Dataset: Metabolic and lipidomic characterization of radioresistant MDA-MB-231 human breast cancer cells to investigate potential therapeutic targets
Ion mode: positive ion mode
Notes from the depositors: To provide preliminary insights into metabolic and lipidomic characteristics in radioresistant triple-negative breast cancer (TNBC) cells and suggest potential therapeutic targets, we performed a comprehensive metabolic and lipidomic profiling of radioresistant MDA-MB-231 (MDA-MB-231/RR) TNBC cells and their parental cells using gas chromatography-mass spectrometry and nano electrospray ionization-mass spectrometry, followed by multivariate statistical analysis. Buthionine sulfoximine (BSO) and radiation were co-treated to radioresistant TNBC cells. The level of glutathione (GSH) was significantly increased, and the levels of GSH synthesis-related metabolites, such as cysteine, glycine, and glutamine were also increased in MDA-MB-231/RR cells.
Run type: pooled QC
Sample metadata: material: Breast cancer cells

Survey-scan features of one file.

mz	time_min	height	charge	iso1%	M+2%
732.5	0.03	6.3e4	-	-	-
787.8	0.03	8.5e4	-	-	-
818.7	0.03	6.1e4	-	-	-
1010.3	0.03	4.7e4	-	-	-
785.2	0.04	4.1e4	-	-	-
761.5	0.05	6.4e4	-	-	-
818.6	0.05	4.2e4	-	-	-
1011.7	0.05	1.2e5	-	-	-
803.1	0.05	8.8e4	1	55	-
788.7	0.05	4.5e4	-	-	-
802.3	0.06	4.7e4	-	-	-
563.2	0.07	4.0e4	-	-	-
818.5	0.07	4.7e4	-	-	-
819.2	0.07	5.7e4	-	-	-
761.2	0.07	4.5e4	-	-	-
1012.4	0.08	9.4e4	1	68	-
732.5	0.08	5.8e4	1	55	-
1010.6	0.08	7.0e4	-	-	-
1012.9	0.08	6.5e4	-	-	-
804.0	0.08	4.9e4	-	-	-
758.4	0.08	3.9e4	-	-	-
507.6	0.09	5.7e4	-	-	-
800.1	0.09	3.9e4	-	-	-
818.4	0.09	4.0e4	-	-	-
760.5	0.10	1.1e5	-	-	-
802.1	0.10	6.2e4	-	-	-
789.1	0.11	4.2e4	-	-	-
761.5	0.11	5.7e4	-	-	-
800.6	0.11	6.3e4	-	-	-
819.4	0.11	4.6e4	-	-	-
803.4	0.11	8.9e4	-	-	-
787.4	0.12	7.8e4	-	-	-
759.9	0.12	3.5e4	-	-	-
732.5	0.12	5.6e4	-	-	-
720.4	0.12	4.0e4	-	-	-
507.6	0.12	5.2e4	1	40	-
595.1	0.12	3.6e4	-	-	-
802.0	0.12	5.1e4	-	-	-
594.8	0.13	3.6e4	-	-	-
1011.4	0.13	1.2e5	-	-	-
563.2	0.13	4.3e4	-	-	-
785.8	0.14	5.5e4	-	-	-
1012.9	0.14	5.2e4	-	-	-
818.5	0.14	5.1e4	-	-	-
720.4	0.14	3.8e4	-	-	-
760.5	0.15	1.1e5	-	-	-
1012.5	0.15	7.9e4	-	-	-
786.2	0.15	7.6e4	-	-	-
507.6	0.15	4.8e4	-	-	-
800.8	0.15	6.4e4	-	-	-
800.9	0.16	7.2e4	-	-	-
788.5	0.16	6.9e4	1	57	-
1010.5	0.16	6.7e4	-	-	-
1009.2	0.16	3.6e4	-	-	-
1012.2	0.17	8.9e4	-	-	-
803.1	0.17	9.2e4	-	-	-
786.5	0.18	1.0e5	-	-	-
1013.3	0.18	5.3e4	-	-	-
732.5	0.18	4.9e4	-	-	-
761.7	0.19	4.4e4	-	-	-
594.8	0.19	3.6e4	-	-	-
787.1	0.19	1.2e5	1	62	-
784.6	0.19	3.9e4	-	-	-
563.2	0.19	4.3e4	-	-	-
732.5	0.20	6.5e4	1	47	-
820.0	0.20	4.3e4	-	-	-
610.6	0.20	3.7e4	1	64	-
785.8	0.20	4.7e4	-	-	-
786.9	0.21	1.2e5	-	-	-
761.4	0.21	5.8e4	-	-	-
720.4	0.21	4.0e4	-	-	-
801.2	0.21	6.0e4	-	-	-
819.0	0.21	5.8e4	-	-	-
1009.6	0.21	3.6e4	-	-	-
1013.5	0.22	5.3e4	-	-	-
1011.0	0.22	9.5e4	-	-	-
760.5	0.22	1.1e5	-	-	-
1010.6	0.22	5.0e4	-	-	-
732.7	0.22	4.7e4	-	-	-
594.8	0.22	3.6e4	1	57	-
802.0	0.22	5.2e4	-	-	-
800.6	0.23	5.2e4	-	-	-
789.1	0.23	4.0e4	-	-	-
1011.2	0.23	1.2e5	-	-	-
786.2	0.23	7.8e4	-	-	-
820.0	0.23	4.5e4	1	33	-
720.5	0.23	4.3e4	-	-	-
563.2	0.24	4.9e4	-	-	-
785.8	0.24	3.8e4	-	-	-
788.8	0.24	5.1e4	-	-	-
507.6	0.24	5.4e4	-	-	-
758.4	0.24	4.3e4	-	-	-
1011.5	0.24	1.2e5	-	-	-
563.0	0.24	3.7e4	-	-	-
800.3	0.24	4.0e4	-	-	-
507.7	0.25	4.1e4	-	-	-
819.2	0.25	5.8e4	-	-	-
802.6	0.26	8.4e4	-	-	-
802.2	0.26	5.6e4	-	-	-
761.7	0.26	5.3e4	-	-	-
819.7	0.26	3.6e4	-	-	-
732.5	0.26	6.0e4	-	-	-
787.3	0.26	1.1e5	-	-	-
802.9	0.26	8.2e4	-	-	-
784.8	0.27	3.8e4	-	-	-
788.7	0.27	4.4e4	-	-	-
786.6	0.27	1.1e5	-	-	-
819.2	0.27	5.4e4	-	-	-
786.2	0.27	7.2e4	-	-	-
800.3	0.27	4.6e4	-	-	-
800.8	0.28	6.7e4	-	-	-
1013.3	0.28	5.7e4	1	52	-
760.5	0.29	1.0e5	-	-	-
507.6	0.29	5.2e4	-	-	-
788.6	0.29	4.9e4	-	-	-
785.4	0.29	3.5e4	-	-	-
818.6	0.30	5.4e4	-	-	-
786.7	0.30	1.1e5	-	-	-
1012.6	0.30	7.7e4	-	-	-
787.4	0.31	9.7e4	-	-	-
1010.5	0.31	5.9e4	-	-	-
802.8	0.31	8.7e4	-	-	-
819.1	0.31	5.7e4	-	-	-
610.8	0.31	3.7e4	-	-	-
786.0	0.31	5.3e4	-	-	-
1011.3	0.32	1.1e5	1	85	-
758.7	0.32	4.3e4	-	-	-
594.7	0.32	4.1e4	1	59	-
734.7	0.32	3.7e4	-	-	-
532.1	0.32	3.5e4	-	-	-
786.5	0.32	1.0e5	-	-	-
578.7	0.33	3.6e4	-	-	-
788.0	0.34	7.0e4	-	-	-
761.2	0.34	5.6e4	-	-	-
802.1	0.34	5.4e4	-	-	-
1011.8	0.34	7.3e4	-	-	-
818.8	0.34	5.6e4	-	-	-
720.4	0.34	4.6e4	-	-	-
563.2	0.34	3.8e4	-	-	-
801.0	0.35	6.6e4	-	-	-
761.7	0.35	4.9e4	-	-	-
787.0	0.35	1.2e5	-	-	-
803.8	0.35	8.2e4	-	-	-
1013.3	0.35	5.0e4	-	-	-
595.0	0.36	4.4e4	-	-	-
789.4	0.36	4.0e4	-	-	-
803.2	0.37	8.3e4	-	-	-
787.2	0.37	1.0e5	-	-	-
1012.2	0.37	8.6e4	-	-	-
801.9	0.37	5.2e4	-	-	-
732.6	0.37	5.0e4	-	-	-
1012.5	0.38	8.1e4	-	-	-
784.6	0.38	4.2e4	-	-	-
803.4	0.38	6.9e4	-	-	-
819.6	0.38	4.6e4	-	-	-
720.4	0.38	3.9e4	-	-	-
761.4	0.39	6.1e4	-	-	-
804.0	0.39	6.9e4	-	-	-
507.6	0.39	4.8e4	-	-	-
758.7	0.40	3.8e4	-	-	-
1008.1	0.40	4.1e4	-	-	-
761.2	0.40	4.9e4	-	-	-
761.7	0.40	5.5e4	-	-	-
802.1	0.40	5.3e4	-	-	-
1011.0	0.41	8.2e4	-	-	-
788.2	0.41	7.1e4	-	-	-
563.2	0.41	4.2e4	1	56	-
563.4	0.41	3.5e4	-	-	-
818.9	0.41	6.2e4	-	-	-
1010.5	0.41	5.4e4	-	-	-
785.7	0.41	3.8e4	-	-	-
788.0	0.42	6.5e4	-	-	-
804.0	0.42	5.7e4	-	-	-
786.4	0.42	8.9e4	-	-	-
818.6	0.42	4.9e4	-	-	-
1012.4	0.42	8.5e4	-	-	-
785.6	0.42	3.7e4	-	-	-
758.6	0.43	4.0e4	-	-	-
804.0	0.43	6.5e4	-	-	-
760.6	0.43	1.0e5	-	-	-
818.4	0.44	4.5e4	-	-	-
761.2	0.44	4.2e4	-	-	-
787.5	0.44	9.8e4	-	-	-
802.6	0.44	8.1e4	-	-	-
1011.8	0.45	8.3e4	-	-	-
1013.5	0.45	5.3e4	-	-	-
720.4	0.45	3.7e4	1	67	-
800.6	0.45	6.5e4	-	-	-
800.4	0.45	5.7e4	-	-	-
506.6	0.46	1.3e5	-	-	-
594.7	0.46	3.8e4	-	-	-
787.5	0.46	1.2e5	1	44	-
784.7	0.46	3.6e4	-	-	-
1011.1	0.46	1.2e5	-	-	-
802.9	0.46	9.4e4	-	-	-
1012.7	0.46	7.2e4	1	51	-
801.1	0.47	6.8e4	-	-	-
800.8	0.47	6.4e4	-	-	-
819.2	0.47	6.2e4	-	-	-
758.5	0.47	4.1e4	-	-	-
818.9	0.48	6.6e4	-	-	-
1010.5	0.48	5.2e4	-	-	-
761.5	0.48	5.8e4	-	-	-
594.8	0.49	4.1e4	-	-	-
803.8	0.49	5.2e4	-	-	-
760.5	0.49	1.1e5	-	-	-
507.6	0.49	4.7e4	-	-	-
801.9	0.50	5.1e4	-	-	-
1010.1	0.50	3.8e4	-	-	-
786.6	0.50	1.0e5	-	-	-
563.2	0.50	4.9e4	1	46	-
1009.1	0.50	3.6e4	-	-	-
1012.1	0.51	8.1e4	-	-	-
1010.4	0.51	4.5e4	-	-	-
1013.6	0.51	4.1e4	-	-	-
563.1	0.51	4.1e4	-	-	-
758.4	0.51	4.0e4	-	-	-
610.9	0.51	3.8e4	1	57	-
803.2	0.52	7.7e4	-	-	-
801.6	0.52	4.6e4	-	-	-
784.5	0.52	3.5e4	-	-	-
787.0	0.52	1.2e5	-	-	-
786.0	0.52	6.9e4	-	-	-
801.5	0.52	6.6e4	-	-	-
760.1	0.52	5.7e4	-	-	-
819.9	0.52	4.0e4	-	-	-
720.4	0.52	3.9e4	-	-	-
819.2	0.53	5.8e4	1	57	-
786.6	0.54	1.1e5	-	-	-
758.6	0.54	4.5e4	-	-	-
785.1	0.54	3.9e4	-	-	-
1010.3	0.54	4.6e4	-	-	-
733.5	0.54	3.8e4	-	-	-
1010.9	0.55	9.5e4	-	-	-
1013.0	0.55	4.5e4	1	51	-
803.0	0.55	7.7e4	-	-	-
732.5	0.55	6.2e4	-	-	-
760.0	0.56	4.7e4	-	-	-
786.0	0.56	4.9e4	-	-	-
720.4	0.56	3.5e4	-	-	-
1012.2	0.57	9.8e4	-	-	-
800.4	0.57	4.8e4	-	-	-
1010.4	0.57	3.7e4	-	-	-
802.0	0.57	4.8e4	-	-	-
563.1	0.57	4.3e4	-	-	-
787.0	0.57	1.1e5	-	-	-
732.5	0.57	5.4e4	-	-	-
595.1	0.57	3.7e4	-	-	-
788.1	0.58	7.8e4	-	-	-
594.5	0.58	3.6e4	-	-	-
820.1	0.58	3.9e4	-	-	-
788.0	0.58	7.8e4	-	-	-
802.4	0.58	6.1e4	-	-	-
803.9	0.58	4.9e4	1	53	-
1013.5	0.58	4.7e4	-	-	-
1009.4	0.58	3.8e4	-	-	-
1011.6	0.59	1.1e5	-	-	-
1012.2	0.59	9.8e4	-	-	-
761.4	0.59	6.0e4	-	-	-
734.5	0.59	3.5e4	-	-	-
592.8	0.59	3.5e4	-	-	-
1010.5	0.59	5.2e4	-	-	-
803.2	0.60	8.4e4	-	-	-
1011.4	0.60	1.3e5	-	-	-
760.5	0.60	1.1e5	-	-	-
800.3	0.60	4.2e4	-	-	-
784.5	0.60	3.5e4	-	-	-
818.8	0.61	6.2e4	-	-	-
732.5	0.61	5.8e4	1	51	-
801.8	0.61	4.4e4	-	-	-
734.5	0.61	3.5e4	-	-	-
594.7	0.61	4.1e4	-	-	-
758.5	0.62	3.9e4	-	-	-
746.6	0.62	3.6e4	-	-	-
803.6	0.62	6.4e4	-	-	-
610.9	0.62	3.7e4	-	-	-
1011.7	0.62	1.1e5	-	-	-
506.6	0.63	1.3e5	1	38	-
732.6	0.63	5.2e4	-	-	-
761.2	0.63	4.4e4	-	-	-
784.7	0.63	3.6e4	-	-	-
818.2	0.63	4.0e4	-	-	-
720.4	0.63	3.8e4	1	60	-
803.2	0.63	9.1e4	-	-	-
818.9	0.63	5.5e4	-	-	-
720.5	0.63	3.9e4	1	58	-
507.6	0.64	4.8e4	-	-	-
819.0	0.64	6.2e4	-	-	-
1013.2	0.64	5.9e4	-	-	-
1009.2	0.64	3.7e4	-	-	-
595.3	0.64	3.5e4	-	-	-
802.9	0.65	8.0e4	-	-	-
802.1	0.65	5.6e4	-	-	-
818.5	0.65	5.2e4	-	-	-
507.6	0.66	5.0e4	-	-	-
804.0	0.66	5.9e4	1	52	-
818.7	0.66	5.0e4	-	-	-
578.6	0.66	4.2e4	-	-	-
787.9	0.66	6.8e4	-	-	-
1010.5	0.66	4.5e4	-	-	-
563.1	0.66	3.7e4	-	-	-
760.5	0.67	1.0e5	1	58	-
610.0	0.67	3.6e4	-	-	-
787.6	0.67	6.5e4	1	64	-
732.5	0.67	5.6e4	1	59	-
819.4	0.67	4.7e4	-	-	-
800.2	0.67	3.7e4	-	-	-
787.2	0.67	1.1e5	-	-	-
1012.4	0.67	9.7e4	-	-	-
804.4	0.67	4.5e4	-	-	-
800.7	0.67	7.1e4	1	81	-
563.2	0.67	3.9e4	-	-	-
1044.4	0.68	3.6e4	-	-	-
802.5	0.68	8.4e4	-	-	-
759.9	0.68	5.0e4	-	-	-
800.8	0.68	6.7e4	-	-	-
787.0	0.69	1.2e5	-	-	-
758.6	0.69	4.2e4	-	-	-
1011.5	0.69	1.2e5	-	-	-
507.6	0.69	5.5e4	1	47	-
784.7	0.69	3.7e4	-	-	-
786.7	0.69	1.0e5	-	-	-
800.6	0.69	5.9e4	-	-	-
732.5	0.69	5.4e4	-	-	-
803.3	0.70	7.9e4	-	-	-
785.8	0.70	4.9e4	-	-	-
594.9	0.70	4.2e4	-	-	-
800.1	0.71	3.9e4	-	-	-
788.1	0.72	7.7e4	1	59	-
784.7	0.72	4.0e4	-	-	-
803.9	0.72	6.3e4	-	-	-
563.1	0.72	4.2e4	-	-	-
746.4	0.72	3.7e4	-	-	-
732.2	0.72	3.9e4	-	-	-
1009.7	0.72	3.6e4	-	-	-
1069.2	0.72	4.3e4	1	32	29
720.3	0.72	3.6e4	-	-	-
802.7	0.73	8.6e4	-	-	-
1010.7	0.73	6.6e4	-	-	-
760.5	0.73	1.1e5	1	49	-
610.6	0.73	3.6e4	-	-	-
1012.6	0.73	7.1e4	-	-	-
800.7	0.73	6.0e4	-	-	-
819.0	0.73	6.2e4	1	63	-
563.4	0.73	3.7e4	-	-	-
760.0	0.74	3.5e4	-	-	-
758.4	0.74	4.2e4	-	-	-
818.5	0.74	4.6e4	-	-	-
610.7	0.74	3.9e4	-	-	-
803.5	0.74	6.3e4	-	-	-
761.2	0.75	5.2e4	-	-	-
720.5	0.75	4.3e4	-	-	-
720.2	0.75	3.5e4	-	-	-
1010.5	0.76	5.9e4	-	-	-
786.9	0.76	1.2e5	-	-	-
803.4	0.76	7.6e4	-	-	-
1013.6	0.77	4.4e4	-	-	-
563.4	0.77	3.6e4	1	36	-
819.2	0.77	5.4e4	-	-	-
801.8	0.77	6.3e4	-	-	-
1010.2	0.78	3.7e4	-	-	-
1012.2	0.78	8.5e4	1	66	-
788.6	0.78	5.9e4	-	-	-
818.6	0.79	4.7e4	-	-	-
594.6	0.79	4.1e4	-	-	-
803.0	0.79	9.6e4	-	-	-
786.5	0.79	1.1e5	-	-	-
1013.2	0.79	5.5e4	-	-	-
760.7	0.80	1.1e5	1	47	25
595.0	0.80	3.7e4	-	-	-
785.1	0.80	3.7e4	-	-	-
1012.3	0.80	8.3e4	-	-	-
758.6	0.80	3.9e4	-	-	-
1009.3	0.80	3.8e4	-	-	-
610.9	0.80	3.6e4	-	-	-
802.6	0.81	8.2e4	-	-	-
800.1	0.81	4.3e4	-	-	-
732.2	0.81	4.2e4	1	72	-
787.8	0.81	8.6e4	-	-	-
804.1	0.81	5.6e4	-	-	-
1011.3	0.81	1.2e5	-	-	-
507.6	0.81	5.0e4	-	-	-
1011.0	0.81	1.1e5	-	-	-
820.1	0.81	3.9e4	-	-	-
789.3	0.82	4.0e4	-	-	-
1012.6	0.82	7.3e4	1	75	-
784.5	0.83	3.8e4	-	-	-
507.6	0.83	4.7e4	-	-	-
758.9	0.83	4.4e4	-	-	-
788.6	0.83	5.2e4	-	-	-
817.1	0.83	3.9e4	-	-	-
761.4	0.83	6.5e4	1	50	-
610.8	0.84	3.8e4	-	-	-
734.7	0.84	3.5e4	-	-	-
801.0	0.84	7.0e4	-	-	-
786.5	0.85	1.2e5	-	-	-
507.5	0.85	5.2e4	-	-	-
758.5	0.85	4.7e4	-	-	-
609.9	0.85	3.5e4	-	-	-
819.0	0.86	5.6e4	-	-	-
